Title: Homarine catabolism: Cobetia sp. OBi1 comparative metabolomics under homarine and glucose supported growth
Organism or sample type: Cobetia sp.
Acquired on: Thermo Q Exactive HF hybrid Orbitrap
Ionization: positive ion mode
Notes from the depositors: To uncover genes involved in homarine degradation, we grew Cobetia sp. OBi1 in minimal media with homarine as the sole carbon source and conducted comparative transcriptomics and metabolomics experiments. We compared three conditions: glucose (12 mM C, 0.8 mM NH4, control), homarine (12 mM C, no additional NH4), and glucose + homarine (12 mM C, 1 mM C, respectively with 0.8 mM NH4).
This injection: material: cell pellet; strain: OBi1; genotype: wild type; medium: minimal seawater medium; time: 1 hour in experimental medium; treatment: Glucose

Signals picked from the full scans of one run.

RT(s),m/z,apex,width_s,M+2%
1051,143.082,2.6e5,7,-
1075,143.082,8.2e5,4,-
1080,143.082,5.3e5,4,-
1087,147.113,6.1e5,25,-
1087,130.087,2.7e5,25,-
1089,84.081,1.1e5,36,-
1091,143.082,5.9e5,4,-
1099,143.082,4.8e6,5,-
1099,159.077,4.0e5,5,-
1099,97.077,2.0e5,120,-
1099,130.050,1.3e5,6,-
1099,112.062,9.6e4,21,-
1101,142.939,1.0e5,6,-
1102,148.061,1.6e5,6,-
1135,175.119,2.2e6,30,-
1140,143.082,2.5e6,4,-
1140,159.077,2.0e5,4,-
1140,148.061,1.2e5,4,-
1141,60.065,2.2e5,51,-
1142,185.127,4.8e6,31,-
1142,207.109,1.5e5,30,-
1143,184.124,2.0e5,31,-
1166,143.082,1.4e6,4,-
1166,159.077,1.2e5,4,-
1166,164.921,9.1e4,10,-
1178,143.082,3.7e5,4,-
1198,255.098,3.9e5,40,-
1198,123.056,3.1e5,42,-
1209,143.082,1.8e5,4,-
1223,112.062,1.1e5,23,-
1260,123.041,5.2e5,420,-
1262,143.082,1.3e5,6,-
1276,143.082,1.5e5,4,-
1288,143.082,3.2e5,4,-
1288,156.991,1.2e5,4,-
1288,97.077,1.0e5,129,-
1297,143.082,3.7e5,4,-
1297,90.092,1.4e5,5,-
1297,156.991,1.1e5,4,-
1308,164.067,6.4e5,385,-
1308,149.023,1.4e5,731,-
1311,143.082,2.6e5,4,-
1311,156.991,9.8e4,4,-
